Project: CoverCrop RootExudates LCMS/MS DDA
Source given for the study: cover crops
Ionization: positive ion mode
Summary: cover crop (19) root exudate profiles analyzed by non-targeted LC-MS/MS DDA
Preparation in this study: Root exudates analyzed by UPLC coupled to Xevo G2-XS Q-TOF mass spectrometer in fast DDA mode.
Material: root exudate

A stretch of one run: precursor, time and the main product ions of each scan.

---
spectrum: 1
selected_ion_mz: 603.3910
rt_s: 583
m_z: [89.060, 89.066, 121.067, 133.087, 147.081, 165.091, 165.102, 175.098, 177.113, 178.114, 209.117, 209.128, 233.190, 235.137, 247.205, 259.206, 277.217, 278.224, 292.189, 321.240, 491.287, 603.387]
rel_int: [52, 10, 16, 100, 6, 17, 7, 6, 32, 5, 10, 6, 38, 8, 5, 7, 88, 12, 5, 7, 7, 10]

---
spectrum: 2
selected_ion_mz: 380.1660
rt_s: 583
m_z: [135.083, 136.080, 137.000, 144.008, 150.973, 179.998, 180.009, 181.994, 186.994, 189.007, 195.041, 197.057, 208.031, 211.029, 212.007, 223.029, 225.045, 240.040, 283.086, 287.041, 297.093, 349.185]
rel_int: [92, 16, 18, 30, 21, 100, 25, 17, 14, 47, 15, 16, 62, 19, 23, 21, 60, 18, 69, 18, 33, 19]

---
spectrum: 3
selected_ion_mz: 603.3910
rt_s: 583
m_z: [87.047, 89.059, 121.066, 133.086, 134.089, 147.077, 163.107, 165.090, 175.103, 177.115, 191.106, 209.126, 233.183, 233.192, 277.218, 278.217, 292.191, 322.246, 491.281, 491.300, 528.325, 603.398]
rel_int: [19, 64, 22, 77, 10, 7, 7, 30, 6, 26, 5, 6, 15, 56, 100, 12, 5, 6, 6, 6, 5, 8]

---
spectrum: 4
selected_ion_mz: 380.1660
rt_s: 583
m_z: [107.049, 135.079, 135.088, 136.996, 156.996, 158.006, 167.004, 179.996, 180.008, 189.004, 197.052, 208.037, 212.006, 223.030, 225.039, 225.049, 240.038, 240.047, 283.092, 287.045, 297.104, 343.113]
rel_int: [27, 73, 25, 31, 37, 23, 56, 100, 36, 45, 26, 49, 33, 23, 34, 76, 28, 24, 83, 31, 76, 37]

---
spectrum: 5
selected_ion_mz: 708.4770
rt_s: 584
m_z: [87.043, 89.058, 89.064, 121.068, 131.068, 131.078, 133.086, 165.090, 175.098, 177.112, 219.122, 221.137, 233.191, 265.170, 277.216, 278.217, 321.242, 322.250, 579.333, 691.463, 692.465, 692.488]
rel_int: [9, 12, 11, 7, 11, 7, 100, 7, 16, 49, 7, 18, 15, 7, 64, 7, 22, 8, 13, 93, 35, 7]

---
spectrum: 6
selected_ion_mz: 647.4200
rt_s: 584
m_z: [57.073, 87.043, 87.048, 89.060, 121.063, 121.069, 131.075, 133.086, 147.078, 149.104, 165.090, 165.100, 177.113, 211.133, 221.145, 233.191, 259.210, 277.215, 278.218, 321.244, 321.255, 512.323]
rel_int: [5, 10, 5, 40, 10, 10, 6, 100, 8, 9, 13, 8, 34, 6, 7, 38, 6, 70, 18, 6, 6, 5]

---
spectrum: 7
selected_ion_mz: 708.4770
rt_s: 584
m_z: [89.060, 131.071, 133.086, 165.095, 175.100, 177.112, 221.136, 233.191, 235.132, 255.160, 259.206, 265.167, 277.217, 278.221, 303.234, 309.196, 321.244, 353.216, 579.336, 580.346, 691.461, 692.465]
rel_int: [27, 13, 92, 8, 11, 52, 8, 12, 6, 6, 5, 10, 69, 13, 5, 10, 22, 5, 20, 5, 100, 32]

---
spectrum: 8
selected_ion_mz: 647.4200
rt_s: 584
m_z: [87.045, 89.061, 117.092, 121.064, 131.070, 133.083, 133.091, 147.080, 163.110, 165.091, 165.098, 175.100, 177.112, 177.124, 211.133, 233.190, 233.205, 259.202, 275.238, 277.215, 321.258, 383.201]
rel_int: [10, 79, 10, 21, 17, 84, 62, 22, 14, 13, 9, 12, 39, 19, 16, 64, 24, 10, 12, 100, 28, 13]

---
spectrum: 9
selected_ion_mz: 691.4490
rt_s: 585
m_z: [57.072, 87.042, 89.059, 121.064, 131.071, 133.085, 134.087, 165.089, 175.102, 177.112, 221.139, 233.185, 233.202, 234.193, 259.202, 260.210, 275.243, 277.218, 278.221, 309.192, 321.241, 691.450]
rel_int: [7, 16, 45, 15, 10, 95, 9, 9, 7, 25, 12, 14, 7, 6, 11, 8, 5, 100, 16, 5, 20, 12]

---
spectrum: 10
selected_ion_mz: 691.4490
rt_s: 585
m_z: [87.045, 89.059, 121.064, 131.071, 133.085, 149.095, 165.090, 165.098, 175.099, 177.114, 219.124, 221.135, 233.180, 233.194, 259.217, 275.245, 277.219, 278.222, 321.240, 370.179, 620.172, 691.458]
rel_int: [10, 45, 6, 25, 100, 8, 7, 16, 18, 31, 7, 15, 7, 14, 10, 13, 91, 20, 14, 6, 9, 16]

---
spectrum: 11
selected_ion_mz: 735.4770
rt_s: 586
m_z: [87.044, 89.059, 100.121, 131.077, 133.086, 165.095, 171.147, 175.099, 177.113, 191.105, 209.115, 221.139, 233.184, 233.195, 277.216, 277.228, 278.225, 297.176, 302.196, 303.233, 321.238, 735.488]
rel_int: [24, 28, 9, 9, 100, 16, 9, 22, 54, 14, 11, 18, 12, 15, 69, 16, 9, 10, 11, 9, 12, 78]

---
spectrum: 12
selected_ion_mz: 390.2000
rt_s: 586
m_z: [79.053, 95.053, 137.131, 171.128, 191.138, 208.113, 209.119, 211.083, 214.124, 218.093, 231.138, 242.100, 243.133, 260.144, 276.103, 301.153, 331.226, 349.949, 350.195, 363.165, 372.087, 374.164]
rel_int: [48, 54, 56, 46, 52, 73, 69, 100, 52, 46, 48, 54, 83, 48, 56, 77, 56, 52, 52, 71, 48, 60]

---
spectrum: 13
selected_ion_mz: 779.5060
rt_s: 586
m_z: [87.042, 89.060, 89.065, 133.085, 160.076, 165.091, 175.099, 177.112, 233.192, 255.162, 265.164, 275.248, 277.219, 278.227, 289.137, 321.243, 399.166, 429.177, 460.191, 558.222, 588.235, 589.243]
rel_int: [12, 21, 14, 100, 16, 16, 23, 38, 27, 9, 10, 9, 86, 21, 15, 14, 9, 17, 28, 9, 12, 16]

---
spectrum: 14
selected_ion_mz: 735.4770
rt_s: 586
m_z: [87.044, 89.059, 121.071, 131.075, 133.086, 134.090, 175.097, 177.113, 193.122, 209.119, 221.136, 224.161, 233.189, 259.205, 265.165, 277.217, 278.222, 319.227, 321.244, 403.236, 565.329, 735.470]
rel_int: [7, 22, 10, 6, 100, 7, 13, 40, 7, 9, 7, 6, 21, 8, 12, 53, 12, 6, 6, 5, 9, 31]

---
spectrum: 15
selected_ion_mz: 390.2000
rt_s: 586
m_z: [83.082, 151.138, 155.087, 177.132, 243.083, 245.120, 253.158, 268.109, 285.096, 291.111, 303.110, 303.146, 305.079, 316.171, 319.654, 327.110, 329.263, 333.259, 349.143, 350.218, 384.129, 385.091]
rel_int: [24, 67, 54, 33, 26, 73, 25, 54, 28, 25, 35, 29, 27, 100, 33, 23, 28, 34, 28, 29, 25, 30]

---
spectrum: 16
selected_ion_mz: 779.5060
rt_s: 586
m_z: [89.059, 131.070, 133.086, 160.079, 175.092, 175.099, 177.105, 177.115, 219.124, 233.193, 235.136, 258.117, 277.218, 278.229, 289.137, 300.118, 303.235, 460.186, 461.190, 588.227, 589.248, 779.514]
rel_int: [38, 11, 100, 8, 8, 27, 20, 23, 13, 22, 10, 14, 65, 10, 34, 8, 11, 29, 7, 8, 18, 9]

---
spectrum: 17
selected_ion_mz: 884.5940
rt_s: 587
m_z: [87.048, 89.062, 131.070, 133.087, 160.076, 175.099, 177.111, 177.120, 265.159, 265.169, 277.207, 277.216, 277.230, 279.161, 309.196, 321.249, 323.184, 385.220, 801.497, 867.566, 868.572, 884.595]
rel_int: [1, 2, 3, 4, 1, 2, 2, 1, 1, 1, 1, 2, 1, 1, 1, 1, 1, 1, 1, 15, 6, 100]

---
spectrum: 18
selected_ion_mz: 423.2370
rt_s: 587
m_z: [119.051, 121.065, 144.078, 147.083, 163.108, 166.080, 176.122, 219.103, 245.087, 250.126, 255.302, 263.129, 267.126, 327.140, 327.154, 363.177, 377.227, 383.196, 383.209, 383.229, 407.199, 407.225]
rel_int: [30, 29, 31, 21, 50, 25, 29, 28, 27, 36, 45, 22, 41, 25, 24, 35, 27, 78, 100, 43, 25, 29]

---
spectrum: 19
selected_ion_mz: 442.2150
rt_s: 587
m_z: [102.067, 102.073, 111.073, 120.081, 121.069, 131.068, 133.088, 157.109, 169.088, 198.155, 209.132, 249.102, 279.100, 311.100, 347.186, 379.672, 383.185, 384.159, 399.137, 411.156, 412.210, 414.279]
rel_int: [38, 43, 74, 100, 47, 27, 47, 43, 26, 29, 25, 58, 32, 30, 45, 37, 24, 42, 36, 33, 31, 33]

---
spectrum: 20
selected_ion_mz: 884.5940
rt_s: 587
m_z: [89.060, 131.071, 133.087, 175.092, 175.101, 177.114, 221.141, 233.186, 265.166, 277.214, 278.213, 278.228, 309.194, 321.257, 353.228, 437.218, 467.194, 485.291, 735.507, 867.564, 868.575, 884.592]
rel_int: [2, 2, 5, 1, 1, 4, 1, 1, 1, 2, 1, 1, 2, 1, 1, 1, 1, 1, 1, 13, 8, 100]

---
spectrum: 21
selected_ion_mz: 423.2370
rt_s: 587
m_z: [84.050, 119.080, 121.065, 122.054, 156.085, 166.082, 189.174, 221.146, 233.200, 267.114, 273.108, 305.975, 307.113, 337.211, 342.200, 359.180, 363.181, 364.167, 383.200, 383.216, 393.165, 407.201]
rel_int: [18, 16, 12, 10, 44, 13, 15, 15, 13, 15, 16, 11, 21, 21, 17, 12, 30, 20, 100, 46, 12, 20]

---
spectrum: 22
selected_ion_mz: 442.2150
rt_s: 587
m_z: [89.059, 89.064, 120.088, 123.119, 124.084, 130.075, 132.080, 133.091, 135.104, 135.127, 145.053, 165.096, 229.194, 256.111, 273.143, 274.127, 298.117, 333.133, 333.218, 384.210, 401.175, 402.831]
rel_int: [16, 16, 30, 30, 20, 18, 20, 31, 18, 22, 19, 17, 14, 14, 27, 14, 20, 17, 14, 19, 100, 17]

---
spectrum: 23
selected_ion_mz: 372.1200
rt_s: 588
m_z: [255.092, 256.092, 256.102, 279.096, 280.094, 280.109, 345.137, 355.125, 356.136]
rel_int: [100, 18, 16, 3, 5, 4, 8, 4, 13]

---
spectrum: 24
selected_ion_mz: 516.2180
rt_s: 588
m_z: [130.065, 135.081, 145.052, 160.076, 234.091, 243.087, 243.099, 244.100, 245.108, 260.097, 275.118, 276.121, 354.144, 354.159, 355.155, 356.164, 357.169, 368.165, 485.223, 486.225]
rel_int: [4, 4, 6, 37, 8, 3, 4, 9, 25, 5, 56, 9, 11, 10, 7, 100, 21, 3, 11, 5]

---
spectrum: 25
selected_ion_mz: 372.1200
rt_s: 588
m_z: [255.092, 256.099, 257.107, 280.110, 345.140, 355.122, 356.130, 356.141, 370.130]
rel_int: [100, 22, 3, 6, 10, 4, 12, 4, 6]

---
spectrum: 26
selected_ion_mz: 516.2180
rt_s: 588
m_z: [130.064, 135.085, 145.057, 160.076, 160.085, 234.091, 243.089, 244.098, 245.109, 246.109, 260.098, 275.118, 276.119, 276.133, 354.139, 354.154, 355.154, 356.164, 357.168, 368.163, 484.222, 485.222]
rel_int: [6, 4, 4, 30, 7, 11, 8, 12, 25, 4, 7, 51, 6, 4, 5, 20, 9, 100, 17, 9, 4, 10]

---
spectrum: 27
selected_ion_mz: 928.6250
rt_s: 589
m_z: [133.092, 175.094, 177.113, 193.127, 259.206, 275.124, 307.144, 321.234, 323.196, 363.259, 397.237, 433.189, 476.175, 599.252, 829.992, 854.341, 884.426, 911.593, 911.634, 912.586, 912.619, 928.618]
rel_int: [3, 1, 5, 2, 1, 3, 2, 1, 2, 2, 2, 2, 1, 2, 4, 1, 1, 10, 3, 3, 5, 100]

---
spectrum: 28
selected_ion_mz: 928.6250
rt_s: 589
m_z: [133.087, 175.111, 177.112, 221.141, 233.190, 277.217, 321.237, 351.201, 433.720, 542.252, 563.388, 641.261, 758.809, 781.330, 823.370, 847.988, 894.537, 911.569, 911.602, 912.610, 925.851, 928.628]
rel_int: [5, 4, 4, 6, 3, 4, 4, 3, 7, 2, 3, 3, 3, 3, 2, 3, 4, 6, 6, 6, 8, 100]

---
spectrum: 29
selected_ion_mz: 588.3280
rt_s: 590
m_z: [130.068, 256.120, 278.261, 286.133, 292.190, 317.152, 319.118, 336.165, 338.986, 344.270, 360.159, 372.148, 375.196, 384.241, 413.231, 425.159, 431.292, 437.751, 451.317, 500.248, 527.103, 549.897]
rel_int: [40, 36, 31, 34, 44, 28, 30, 28, 44, 48, 28, 33, 45, 44, 41, 50, 30, 100, 36, 30, 41, 29]

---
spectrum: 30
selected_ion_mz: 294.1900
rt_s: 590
m_z: [81.073, 88.078, 99.044, 109.101, 118.082, 133.105, 135.085, 167.071, 170.097, 172.169, 172.177, 179.146, 180.079, 193.164, 210.131, 222.114, 225.149, 227.998, 245.233, 262.142, 263.078, 276.095]
rel_int: [10, 6, 16, 6, 7, 12, 8, 6, 8, 100, 28, 12, 6, 8, 11, 11, 9, 8, 12, 6, 6, 7]

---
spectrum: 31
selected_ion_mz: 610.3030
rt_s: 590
m_z: [89.061, 130.067, 160.069, 198.065, 251.992, 302.158, 304.909, 305.100, 369.181, 371.211, 388.265, 403.183, 418.010, 420.165, 424.173, 464.260, 477.190, 480.255, 505.161, 549.196, 553.803, 579.261]
rel_int: [30, 34, 41, 56, 100, 30, 32, 29, 35, 61, 45, 48, 30, 63, 43, 46, 44, 42, 33, 45, 35, 43]

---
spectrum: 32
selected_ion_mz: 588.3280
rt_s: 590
m_z: [85.064, 167.056, 203.073, 215.089, 221.091, 288.124, 299.148, 319.220, 334.162, 341.144, 430.822, 433.137, 464.713, 467.229, 492.116, 493.901, 494.259, 499.075, 557.172, 558.252]
rel_int: [57, 57, 57, 84, 52, 100, 58, 52, 93, 64, 55, 57, 55, 53, 60, 52, 81, 53, 76, 65]

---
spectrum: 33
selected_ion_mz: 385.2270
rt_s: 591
m_z: [160.082, 223.127, 223.138, 233.148, 241.076, 248.155, 256.105, 267.171, 291.247, 297.105, 299.189, 325.217, 327.245, 327.260, 338.115, 339.224, 345.224, 345.244, 356.131, 362.253, 367.228, 385.224]
rel_int: [34, 23, 24, 42, 23, 25, 28, 28, 32, 25, 25, 26, 28, 100, 26, 25, 46, 66, 28, 26, 25, 37]

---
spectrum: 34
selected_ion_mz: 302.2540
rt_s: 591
m_z: [91.058, 107.090, 131.020, 148.115, 161.119, 162.137, 164.053, 172.086, 173.131, 198.014, 203.173, 216.180, 217.184, 218.160, 218.183, 230.193, 246.233, 252.948, 257.102, 270.137, 270.224, 271.075]
rel_int: [32, 32, 47, 37, 58, 45, 40, 37, 42, 51, 73, 100, 72, 38, 36, 33, 46, 36, 38, 65, 53, 40]

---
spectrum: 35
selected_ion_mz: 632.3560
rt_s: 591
m_z: [160.077, 203.141, 204.151, 276.085, 288.142, 299.179, 324.267, 333.258, 380.193, 407.227, 429.122, 449.166, 460.102, 476.839, 477.746, 485.966, 499.221, 529.250, 560.097, 582.291, 587.234, 601.276]
rel_int: [100, 50, 45, 57, 53, 53, 43, 51, 49, 45, 45, 47, 45, 50, 51, 47, 45, 50, 78, 45, 46, 50]

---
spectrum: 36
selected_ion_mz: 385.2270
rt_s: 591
m_z: [91.054, 128.071, 136.117, 143.021, 173.090, 205.114, 207.182, 208.072, 211.137, 254.985, 267.101, 281.174, 283.095, 304.159, 304.898, 327.260, 338.114, 345.199, 352.036, 368.314, 369.121, 369.140]
rel_int: [20, 25, 21, 24, 22, 24, 25, 25, 20, 22, 25, 66, 21, 31, 33, 54, 21, 43, 32, 21, 100, 25]

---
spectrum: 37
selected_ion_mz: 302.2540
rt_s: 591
m_z: [93.071, 129.076, 131.071, 135.098, 147.122, 160.089, 175.135, 212.152, 216.169, 216.178, 217.180, 243.207, 258.104, 271.086, 272.095, 272.105, 273.099, 284.054, 285.213, 285.246, 287.087, 287.131]
rel_int: [22, 27, 39, 22, 26, 23, 36, 53, 24, 37, 100, 25, 42, 37, 38, 26, 23, 32, 35, 65, 23, 31]

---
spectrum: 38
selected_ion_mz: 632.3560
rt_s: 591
m_z: [89.061, 152.105, 160.081, 162.081, 199.153, 252.109, 255.176, 255.194, 256.166, 304.121, 351.188, 360.122, 376.218, 416.854, 417.173, 430.343, 453.184, 470.131, 494.584, 505.258, 572.198, 602.251]
rel_int: [46, 43, 50, 46, 57, 69, 68, 49, 66, 41, 41, 78, 46, 42, 45, 73, 47, 43, 53, 43, 76, 100]

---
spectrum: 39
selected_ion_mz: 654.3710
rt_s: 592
m_z: [101.042, 129.087, 237.073, 275.119, 281.246, 307.234, 324.085, 333.143, 347.174, 349.187, 412.222, 453.132, 453.319, 471.114, 471.177, 494.323, 524.212, 541.215, 543.026, 591.252, 608.227, 624.230]
rel_int: [38, 37, 34, 38, 47, 46, 33, 47, 100, 86, 56, 48, 57, 39, 44, 44, 36, 69, 51, 53, 54, 45]

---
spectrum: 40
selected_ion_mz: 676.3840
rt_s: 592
m_z: [97.109, 134.077, 209.123, 226.999, 258.085, 273.079, 290.176, 312.083, 334.680, 367.020, 380.232, 394.134, 451.210, 494.160, 502.280, 515.297, 531.215, 536.336, 541.516, 574.599, 658.293, 659.849]
rel_int: [40, 62, 60, 87, 40, 50, 97, 43, 57, 44, 100, 40, 63, 53, 41, 53, 50, 63, 50, 84, 93, 43]

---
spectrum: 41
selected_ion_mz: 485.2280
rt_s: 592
m_z: [107.091, 140.108, 149.095, 175.132, 199.138, 206.119, 215.185, 272.106, 279.000, 311.292, 311.304, 316.097, 317.220, 319.229, 321.161, 363.195, 369.261, 393.149, 396.925, 402.673, 427.203, 445.263]
rel_int: [46, 57, 100, 51, 85, 51, 43, 57, 71, 51, 97, 42, 52, 42, 77, 100, 57, 65, 54, 62, 46, 48]

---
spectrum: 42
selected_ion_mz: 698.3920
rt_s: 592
m_z: [108.053, 112.117, 146.094, 160.073, 174.090, 333.192, 333.211, 360.130, 379.196, 391.191, 410.184, 411.847, 452.204, 521.224, 537.312, 538.700, 539.242, 599.974, 605.230, 669.254, 680.408, 689.268]
rel_int: [40, 44, 51, 87, 39, 49, 79, 59, 55, 54, 60, 100, 60, 45, 43, 70, 46, 56, 41, 40, 59, 39]

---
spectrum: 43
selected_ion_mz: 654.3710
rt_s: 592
m_z: [160.077, 207.109, 214.110, 224.142, 234.115, 269.073, 270.115, 271.256, 277.098, 283.145, 303.122, 329.129, 404.242, 412.211, 421.310, 466.723, 501.766, 511.281, 517.262, 523.295, 528.238, 534.368]
rel_int: [77, 44, 41, 39, 56, 48, 42, 46, 41, 56, 42, 83, 46, 44, 49, 54, 69, 55, 44, 100, 51, 61]

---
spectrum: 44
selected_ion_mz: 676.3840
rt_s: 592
m_z: [103.037, 127.079, 160.073, 208.132, 213.040, 239.152, 245.110, 246.104, 262.180, 280.129, 385.218, 457.247, 466.267, 471.682, 520.258, 549.238, 581.153, 589.718, 594.226, 615.185, 645.212, 645.314]
rel_int: [35, 45, 67, 48, 36, 35, 34, 34, 50, 56, 100, 55, 36, 33, 43, 32, 32, 51, 62, 45, 40, 35]

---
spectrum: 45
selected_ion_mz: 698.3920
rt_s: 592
m_z: [108.087, 160.082, 168.116, 253.138, 291.024, 373.155, 391.211, 398.135, 400.719, 420.245, 428.305, 429.735, 499.774, 507.136, 525.227, 552.746, 574.154, 585.318, 590.356, 625.781, 644.437, 680.361]
rel_int: [31, 35, 35, 34, 52, 38, 45, 37, 36, 33, 40, 43, 31, 39, 44, 100, 35, 61, 50, 43, 39, 32]

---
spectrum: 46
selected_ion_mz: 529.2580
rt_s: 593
m_z: [133.090, 138.062, 187.085, 196.072, 208.136, 211.112, 256.104, 324.225, 326.223, 331.103, 341.163, 365.136, 372.163, 383.175, 391.187, 430.313, 436.153, 442.204, 467.202, 498.194, 500.293, 529.264]
rel_int: [22, 10, 11, 10, 17, 9, 29, 11, 9, 9, 14, 11, 12, 9, 9, 10, 9, 10, 22, 11, 10, 100]

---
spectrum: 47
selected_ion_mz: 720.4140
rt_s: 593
m_z: [160.072, 161.087, 293.062, 299.115, 352.136, 372.160, 393.168, 399.170, 440.154, 447.167, 462.092, 476.205, 479.254, 481.232, 486.410, 496.228, 503.197, 539.364, 658.200, 663.427, 702.288, 720.416]
rel_int: [15, 5, 5, 5, 5, 5, 6, 9, 6, 5, 5, 8, 6, 8, 5, 5, 5, 8, 8, 6, 8, 100]

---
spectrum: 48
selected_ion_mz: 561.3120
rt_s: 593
m_z: [116.068, 143.095, 160.074, 173.096, 229.098, 268.120, 271.100, 292.184, 292.202, 301.074, 315.186, 345.211, 390.131, 391.147, 413.284, 423.059, 456.199, 480.288, 501.253, 519.355, 545.351, 561.314]
rel_int: [7, 7, 6, 6, 5, 6, 5, 16, 9, 9, 5, 6, 5, 6, 6, 11, 7, 5, 5, 6, 6, 100]

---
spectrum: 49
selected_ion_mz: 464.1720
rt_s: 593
m_z: [128.049, 154.129, 160.078, 161.074, 175.148, 231.142, 236.117, 264.019, 269.105, 275.123, 332.234, 346.114, 363.240, 379.197, 384.159, 387.157, 388.149, 402.154, 402.175, 403.171, 423.285, 447.276]
rel_int: [14, 11, 100, 11, 11, 22, 23, 11, 14, 28, 11, 10, 12, 10, 9, 16, 18, 16, 11, 89, 9, 25]

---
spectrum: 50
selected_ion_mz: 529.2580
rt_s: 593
m_z: [89.063, 117.095, 118.100, 160.075, 163.128, 231.094, 251.124, 256.103, 263.149, 287.166, 292.193, 324.160, 335.203, 342.156, 365.138, 366.158, 406.177, 414.217, 430.136, 500.287, 512.415, 515.276]
rel_int: [34, 48, 36, 82, 32, 37, 43, 100, 34, 38, 42, 31, 70, 38, 49, 48, 32, 38, 37, 34, 37, 58]

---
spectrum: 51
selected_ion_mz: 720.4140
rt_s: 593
m_z: [130.070, 160.069, 160.083, 233.205, 257.114, 371.085, 384.167, 385.864, 415.145, 431.454, 448.185, 461.137, 502.965, 536.462, 562.179, 567.305, 590.310, 608.352, 658.226, 674.381, 704.388, 720.418]
rel_int: [8, 6, 5, 7, 8, 5, 5, 5, 6, 13, 5, 6, 5, 6, 5, 4, 7, 5, 19, 6, 6, 100]

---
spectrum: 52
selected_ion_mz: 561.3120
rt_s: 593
m_z: [117.053, 160.084, 249.152, 251.128, 256.131, 257.121, 289.163, 317.042, 322.240, 352.274, 381.157, 384.153, 386.227, 400.676, 409.878, 426.184, 429.102, 431.118, 444.160, 485.285, 502.258, 505.042]
rel_int: [37, 56, 49, 33, 35, 44, 34, 42, 35, 95, 85, 38, 35, 38, 100, 37, 35, 58, 87, 34, 66, 40]

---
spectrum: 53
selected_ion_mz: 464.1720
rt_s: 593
m_z: [87.045, 118.069, 145.056, 160.075, 257.116, 265.172, 286.111, 296.145, 296.175, 329.270, 346.110, 382.271, 388.153, 402.161, 402.181, 403.161, 403.173, 404.170, 433.168, 435.170, 446.246, 446.310]
rel_int: [9, 17, 18, 42, 10, 9, 23, 10, 13, 12, 10, 9, 17, 23, 14, 26, 100, 20, 9, 12, 10, 9]

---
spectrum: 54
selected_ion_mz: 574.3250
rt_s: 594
m_z: [121.070, 166.085, 258.125, 259.194, 277.220, 357.287, 367.063, 375.101, 397.131, 413.162, 421.221, 430.365, 447.283, 451.220, 461.349, 465.221, 465.236, 479.277, 487.197, 537.336, 543.339, 544.197]
rel_int: [70, 74, 55, 49, 41, 42, 45, 48, 86, 42, 52, 55, 45, 100, 58, 42, 66, 55, 44, 41, 93, 97]

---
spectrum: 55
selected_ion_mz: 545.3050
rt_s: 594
m_z: [130.063, 145.019, 145.102, 160.074, 273.106, 274.125, 287.127, 290.101, 304.136, 305.128, 305.139, 329.128, 335.689, 345.965, 360.827, 376.131, 385.180, 386.177, 392.306, 515.222, 515.239, 545.312]
rel_int: [10, 7, 5, 9, 8, 9, 9, 5, 4, 9, 9, 8, 5, 4, 5, 5, 15, 20, 7, 8, 5, 100]

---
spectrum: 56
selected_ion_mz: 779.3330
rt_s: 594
m_z: [99.994, 131.090, 133.082, 145.057, 160.077, 203.114, 221.140, 262.987, 277.207, 427.158, 459.184, 460.204, 549.367, 588.224, 588.260, 604.341, 616.564, 651.358, 671.383, 696.397, 748.366, 779.331]
rel_int: [6, 5, 10, 9, 100, 6, 7, 6, 7, 6, 29, 5, 7, 5, 6, 7, 6, 6, 5, 7, 5, 19]

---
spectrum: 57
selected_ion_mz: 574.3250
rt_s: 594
m_z: [89.030, 144.076, 160.075, 197.102, 197.113, 210.192, 297.157, 320.200, 332.118, 347.269, 361.200, 370.156, 398.720, 400.196, 438.187, 451.223, 511.182, 513.163, 526.220, 532.336, 533.948, 574.326]
rel_int: [30, 24, 53, 24, 23, 36, 24, 26, 23, 28, 62, 45, 24, 42, 25, 35, 23, 48, 23, 53, 25, 100]

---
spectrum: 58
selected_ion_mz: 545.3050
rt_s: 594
m_z: [132.075, 145.057, 146.979, 153.131, 162.058, 200.078, 211.034, 235.125, 238.182, 254.070, 274.191, 312.136, 320.242, 330.148, 354.156, 373.154, 383.072, 483.109, 500.801, 514.210, 528.275, 545.300]
rel_int: [3, 9, 3, 5, 3, 3, 4, 3, 3, 5, 3, 4, 3, 5, 5, 5, 3, 4, 6, 4, 3, 100]

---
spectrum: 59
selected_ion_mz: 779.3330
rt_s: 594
m_z: [117.061, 145.051, 160.075, 161.071, 161.079, 191.112, 289.157, 343.125, 398.195, 459.183, 460.175, 462.149, 478.189, 483.214, 522.216, 557.197, 588.240, 589.232, 589.249, 717.354, 762.339, 779.335]
rel_int: [5, 6, 100, 4, 10, 6, 6, 4, 12, 9, 7, 5, 5, 6, 4, 6, 13, 5, 7, 5, 5, 14]

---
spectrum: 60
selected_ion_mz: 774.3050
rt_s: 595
m_z: [117.091, 160.077, 175.132, 352.196, 431.132, 431.151, 432.130, 461.146, 462.137, 462.153, 587.555, 601.210, 606.415, 614.242, 615.251, 622.217, 622.235, 629.298, 743.271, 757.347, 757.369, 774.297]
rel_int: [16, 16, 7, 6, 11, 9, 10, 100, 7, 13, 8, 11, 9, 38, 7, 13, 15, 8, 7, 6, 7, 14]
